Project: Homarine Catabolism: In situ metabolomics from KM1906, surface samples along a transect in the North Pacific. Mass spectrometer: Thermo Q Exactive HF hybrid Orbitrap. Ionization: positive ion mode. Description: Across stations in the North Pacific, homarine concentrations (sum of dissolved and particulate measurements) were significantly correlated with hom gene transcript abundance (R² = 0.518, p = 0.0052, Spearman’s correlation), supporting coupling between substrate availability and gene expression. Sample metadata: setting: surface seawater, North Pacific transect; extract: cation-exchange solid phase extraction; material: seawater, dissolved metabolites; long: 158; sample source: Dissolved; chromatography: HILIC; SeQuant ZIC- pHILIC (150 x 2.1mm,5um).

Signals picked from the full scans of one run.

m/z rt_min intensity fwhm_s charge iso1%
86.061 9.48 2.5e5 41 - -
75.100 9.52 1.9e5 129 - -
132.102 9.55 3.9e5 24 1 9
89.035 9.57 9.4e4 18 - -
191.054 9.65 7.5e5 15 1 5
213.036 9.65 1.4e5 15 - -
169.072 9.66 1.9e6 16 1 5
102.128 9.66 1.5e5 109 1 11
152.045 9.71 1.6e5 18 - -
75.056 9.79 2.0e5 5 - -
102.128 9.80 1.3e5 10 - -
135.047 9.82 5.0e6 15 1 5
86.061 9.82 2.7e5 21 1 6
96.081 9.84 1.7e5 186 - -
144.982 9.90 1.8e5 294 - -
129.066 9.91 1.3e5 17 - -
179.074 9.91 9.0e4 17 - -
275.991 9.96 2.1e5 17 - -
119.069 9.96 1.5e5 40 - -
86.061 10.01 2.5e5 48 - -
106.087 10.02 1.2e5 186 - -
75.056 10.10 1.9e5 4 - -
204.053 10.10 1.2e5 70 - -
111.092 10.12 2.4e5 10 - -
102.128 10.12 1.4e5 16 - -
89.108 10.16 1.2e5 45 - -
61.040 10.25 2.1e5 12 - -
75.100 10.33 1.9e5 17 - -
64.016 10.35 2.7e5 59 - -
120.066 10.40 1.1e5 20 - -
84.064 10.49 1.0e5 29 - -
112.062 10.54 9.2e4 14 - -
75.056 10.57 2.4e5 30 - -
102.128 10.57 1.3e5 131 1 10
111.092 10.58 2.0e5 4 - -
130.047 10.63 8.3e5 17 1 2
174.011 10.63 3.3e5 19 - -
152.029 10.65 3.4e5 17 - -
61.040 10.68 2.3e5 19 - -
95.050 10.68 1.1e5 70 - -
86.061 10.71 2.0e5 21 - -
193.053 10.71 1.2e5 17 - -
111.069 10.74 6.8e5 9 - -
62.982 10.74 1.9e5 81 - -
89.108 10.74 1.2e5 110 - -
116.107 10.74 1.0e5 328 - -
75.056 10.77 2.4e5 22 - -
156.077 10.77 2.4e5 27 - -
111.092 10.77 1.9e5 86 - -
97.992 10.77 1.4e5 92 - -
309.041 10.79 1.9e5 544 - -
90.055 10.79 1.9e5 10 - -
110.072 10.79 9.3e4 50 - -
179.056 10.79 9.1e4 22 - -
157.074 10.87 3.0e6 26 1 7
179.074 10.87 1.0e5 14 - -
90.055 10.88 2.3e5 9 - -
61.040 10.88 2.1e5 38 - -
93.074 10.91 2.7e6 19 1 3
137.038 10.93 1.9e5 17 - -
132.077 11.04 1.9e5 11 1 7
72.081 11.07 3.4e5 147 1 5
100.076 11.07 2.3e5 222 - -
112.062 11.07 2.2e5 14 - -
86.061 11.07 1.6e5 128 - -
132.077 11.10 1.4e5 8 - -
98.072 11.11 1.2e5 25 - -
119.069 11.19 1.7e5 162 - -
294.952 11.19 1.0e5 175 - -
95.050 11.22 1.3e5 31 - -
64.016 11.25 3.3e5 121 - -
367.094 11.33 2.2e5 381 - -
75.056 11.41 2.4e5 31 - -
61.040 11.41 2.3e5 28 - -
60.064 11.43 1.8e5 387 - -
353.055 11.44 3.2e6 16 1 11
431.033 11.44 5.3e5 16 1 14
453.015 11.44 4.1e5 19 1 13
75.100 11.44 1.7e5 51 - -
141.047 11.44 1.6e5 20 - -
474.997 11.44 1.4e5 18 1 16
95.050 11.44 1.2e5 10 - -
352.058 11.44 1.1e5 16 - -
509.010 11.44 8.3e4 15 1 29
375.037 11.46 8.7e5 18 1 12
397.019 11.46 2.8e5 18 1 14
97.992 11.53 1.9e5 41 - -
90.055 11.61 1.2e5 17 - -
103.062 11.61 1.1e5 37 - -
95.050 11.61 1.1e5 9 - -
106.050 11.66 2.8e5 22 - -
75.056 11.66 2.3e5 10 - -
150.014 11.66 9.7e4 18 - -
95.050 11.75 1.3e5 14 - -
76.040 11.77 1.5e5 15 - -
75.056 11.79 2.5e5 7 - -
365.105 11.79 1.4e5 124 1 15
356.880 11.79 1.2e5 172 - -
98.072 11.85 1.2e5 38 - -
75.056 11.86 2.6e5 9 - -
148.060 11.90 1.3e5 15 - -
61.040 11.91 2.4e5 6 - -
100.076 11.91 1.7e5 46 - -
132.102 11.93 9.8e4 334 - -
125.071 11.94 1.1e5 91 - -
61.040 11.98 2.2e5 14 - -
75.056 12.05 2.5e5 14 - -
95.050 12.07 1.3e5 12 - -
278.903 12.12 2.3e5 174 - -
300.885 12.16 9.2e4 57 - -
128.954 12.18 9.0e5 56 - -
75.100 12.18 1.8e5 18 - -
218.936 12.18 1.3e5 174 - -
95.024 12.18 8.8e4 315 - -
97.992 12.21 1.9e5 49 - -
62.982 12.26 2.4e5 95 - -
100.112 12.26 2.0e5 24 - -
75.056 12.38 2.6e5 16 - -
84.064 12.38 1.0e5 168 - -
167.023 12.41 3.4e5 16 - -
61.040 12.41 2.4e5 16 - -
100.112 12.41 1.9e5 43 1 12
372.190 12.43 1.9e6 14 - -
189.005 12.43 1.8e5 16 - -
62.061 12.45 8.9e5 485 - -
377.145 12.46 4.7e6 15 1 1
376.142 12.46 6.5e5 14 - -
371.187 12.46 2.7e5 14 - -
521.180 12.46 1.8e5 11 - -
95.050 12.46 1.5e5 35 - -
393.119 12.46 1.5e5 16 - -
731.302 12.49 1.7e5 13 - -
571.151 12.49 1.3e5 13 - -
89.108 12.49 8.4e4 99 - -
549.169 12.51 1.1e5 11 - -
399.127 12.52 1.9e5 20 - -
124.087 12.55 3.2e5 17 - -
98.072 12.55 1.4e5 50 - -
461.128 12.55 1.4e5 20 - -
173.031 12.58 4.3e5 15 - -
216.994 12.58 2.7e5 15 - -
195.012 12.58 1.3e5 15 - -
127.025 12.58 1.2e5 14 - -
64.016 12.62 3.0e5 86 - -
75.056 12.62 2.7e5 8 - -
75.100 12.62 1.7e5 19 - -
61.040 12.77 2.6e5 34 - -
356.880 12.80 9.4e4 62 - -
128.954 12.82 1.0e6 93 1 2
278.903 12.82 2.0e5 68 - -
124.087 12.83 2.9e5 8 - -
218.936 12.85 1.2e5 66 - -
62.982 12.87 2.9e5 100 - -
300.885 12.90 8.5e4 63 - -
124.087 12.91 2.8e5 45 - -
144.927 12.91 8.5e4 91 - -
95.050 12.93 1.4e5 13 - -
98.072 12.94 1.2e5 26 - -
96.081 12.94 1.0e5 194 - -
95.050 13.10 1.5e5 11 - -
123.040 13.24 1.4e5 203 1 13
100.076 13.27 1.7e5 60 - -
111.092 13.35 2.1e5 79 - -
95.050 13.41 1.4e5 17 - -
72.081 13.43 1.9e5 5 1 7
100.076 13.43 1.6e5 4 - -
111.092 13.48 1.8e5 5 - -
61.040 13.52 2.8e5 33 - -
400.887 13.57 2.6e5 91 - -
396.916 13.57 1.8e5 94 - -
95.050 13.57 1.5e5 9 - -
478.865 13.57 8.5e4 78 - -
474.894 13.60 1.0e5 97 - -
391.960 13.65 1.2e5 94 1 25
124.087 13.67 2.7e5 10 - -
111.092 13.79 1.8e5 14 - -
287.991 13.79 1.8e5 17 1 11
115.123 13.79 1.4e5 193 - -
72.081 13.81 2.8e5 46 - -
112.062 13.81 2.5e5 11 - -
100.076 13.81 2.3e5 59 - -
98.072 13.81 1.5e5 45 - -
97.040 13.81 8.7e4 19 - -
246.965 13.82 2.8e5 16 1 9
125.071 13.85 1.1e5 172 1 12
61.040 14.12 2.9e5 27 - -
164.920 14.18 3.8e5 10 - -
111.092 14.18 2.0e5 42 - -
142.939 14.23 5.6e5 12 - -
262.888 14.23 3.9e5 9 - -
382.837 14.23 9.8e4 8 - -
257.932 14.26 1.6e5 23 - -
183.965 14.26 1.2e5 14 - -
124.087 14.27 2.8e5 46 - -
367.971 14.35 1.1e5 15 - -
482.965 14.35 1.0e5 15 - -
133.028 14.37 5.1e5 15 - -
248.022 14.37 2.9e5 14 - -
363.015 14.37 1.2e5 13 - -
597.959 14.37 1.1e5 14 - -
712.953 14.37 8.3e4 13 - -
478.009 14.39 1.0e5 12 - -
593.003 14.40 1.2e5 11 - -
252.977 14.42 2.2e5 19 - -
137.983 14.45 2.8e5 22 - -
220.916 14.51 1.1e5 28 - -
164.920 14.58 3.6e5 11 - -
64.016 14.69 2.1e5 20 - -
112.062 14.70 2.5e5 16 - -
234.077 14.72 8.6e4 62 - -
124.087 14.74 2.7e5 88 - -
100.076 14.74 2.1e5 118 - -
272.970 14.74 1.3e5 188 - -
61.040 14.80 3.1e5 18 - -
100.112 14.83 1.0e5 22 - -
98.072 14.84 1.5e5 56 - -
62.982 14.88 2.6e5 89 - -
86.061 14.92 1.1e5 80 - -
474.893 14.97 9.9e4 182 - -
136.022 14.97 9.3e4 707 - -
123.040 15.00 1.4e5 140 - -
61.040 15.41 3.1e5 31 - -
72.081 15.77 2.0e5 49 1 8
112.062 15.77 1.3e5 20 - -
111.092 15.89 1.8e5 334 - -
391.960 15.89 1.8e5 182 - -
102.092 15.91 9.1e4 361 - -
95.050 15.99 2.3e5 153 - -
100.112 16.14 1.1e5 74 - -
112.062 16.32 1.2e5 18 - -
124.087 16.33 2.3e5 10 - -
72.081 16.33 2.0e5 7 - -
396.916 16.44 1.9e5 184 - -
100.076 16.47 1.8e5 6 - -
124.087 16.50 2.4e5 13 - -
100.112 16.57 1.1e5 41 - -
124.087 16.68 2.3e5 11 - -
124.087 16.85 2.1e5 5 - -
112.062 16.93 3.3e5 14 - -
72.081 16.93 3.1e5 38 1 5
95.061 16.93 1.2e5 28 - -
119.069 16.94 2.2e5 257 - -
212.074 16.94 1.6e5 34 - -
97.040 16.94 9.2e4 19 - -
96.045 16.94 8.9e4 30 - -
100.076 16.97 2.4e5 37 1 7
124.087 17.07 2.3e5 12 - -
96.081 17.10 1.0e5 356 - -
124.087 17.11 2.4e5 5 - -
61.040 17.13 4.8e5 169 - -
100.112 17.14 1.1e5 217 - -
125.071 17.22 1.0e5 258 - -
86.061 17.30 1.2e5 368 - -
322.910 17.32 1.0e5 184 - -
128.954 17.36 8.7e5 78 - -
400.887 17.36 2.3e5 184 - -
64.016 17.36 2.0e5 160 - -
100.076 17.49 1.9e5 34 - -
340.866 17.75 1.1e5 20 - -
124.087 17.77 2.2e5 30 - -
325.896 17.77 2.0e5 20 - -
541.796 17.77 1.1e5 14 - -
257.933 17.78 6.2e6 14 1 0
262.888 17.78 1.9e6 17 - -
284.870 17.78 7.7e5 20 - -
514.858 17.78 6.6e5 10 - -
519.814 17.78 4.6e5 12 - -
546.751 17.78 1.4e5 15 - -
303.915 17.78 1.1e5 17 - -
360.906 17.78 1.1e5 16 1 9
497.832 17.78 1.1e5 11 - -
536.841 17.78 8.9e4 12 - -
274.959 17.80 7.2e5 14 - -
279.915 17.80 3.9e5 17 - -
524.769 17.80 2.3e5 13 - -
335.910 17.80 1.5e5 17 - -
306.852 17.88 2.4e5 21 - -
307.946 17.89 1.1e5 20 - -
92.037 18.17 2.4e5 95 - -
72.081 18.17 2.0e5 56 - -
112.062 18.17 1.6e5 16 - -
92.037 18.23 2.0e5 24 - -
337.899 18.31 4.2e5 13 - -
354.926 18.31 1.1e5 11 - -
342.854 18.33 1.7e5 12 - -
364.836 18.33 1.4e5 12 - -
137.984 18.36 9.6e4 44 - -
124.087 18.44 2.1e5 56 - -
72.081 18.75 2.0e5 93 1 7
112.062 18.75 1.9e5 14 - -
210.058 18.76 1.1e5 411 1 13
100.076 18.92 2.0e5 7 - -
92.037 19.03 1.7e5 146 - -
123.040 19.22 1.9e5 180 - -
124.087 19.33 1.7e5 5 - -
60.045 19.40 2.0e5 279 - -
124.087 19.43 1.9e5 7 - -
100.076 19.43 1.8e5 24 1 7
124.087 19.53 1.7e5 6 - -
124.087 19.67 1.8e5 22 - -
112.062 19.79 1.2e5 16 - -
100.076 19.90 2.0e5 36 - -
123.040 19.98 1.8e5 50 - -
124.087 20.11 1.9e5 38 - -
72.081 20.34 1.9e5 44 - -
245.095 20.39 1.9e5 528 - -
100.076 20.42 2.0e5 5 1 9
60.045 20.47 2.3e5 74 - -
111.092 20.48 1.4e5 109 - -
100.076 20.53 2.1e5 16 - -
231.116 20.64 2.1e6 498 1 11
149.023 20.65 2.7e5 1307 - -
236.072 20.67 8.7e4 139 - -
123.040 20.68 1.7e5 14 - -
170.027 20.68 8.7e4 467 - -
100.076 20.76 1.9e5 7 - -
72.081 20.92 2.2e5 57 - -
112.062 20.93 1.5e5 17 - -
100.076 20.95 2.1e5 11 1 6
102.092 20.95 9.0e4 361 - -
100.112 20.99 9.4e4 69 - -
60.045 21.12 2.2e5 10 - -
123.040 21.15 1.8e5 9 - -
123.040 21.23 1.8e5 30 1 14
92.037 21.26 1.5e5 22 - -
60.045 21.27 2.1e5 23 - -
228.069 21.60 6.4e5 579 - -
60.045 21.65 2.0e5 7 - -
100.076 21.82 1.9e5 52 - -
92.037 21.84 1.3e5 33 - -
60.045 21.90 2.3e5 14 - -
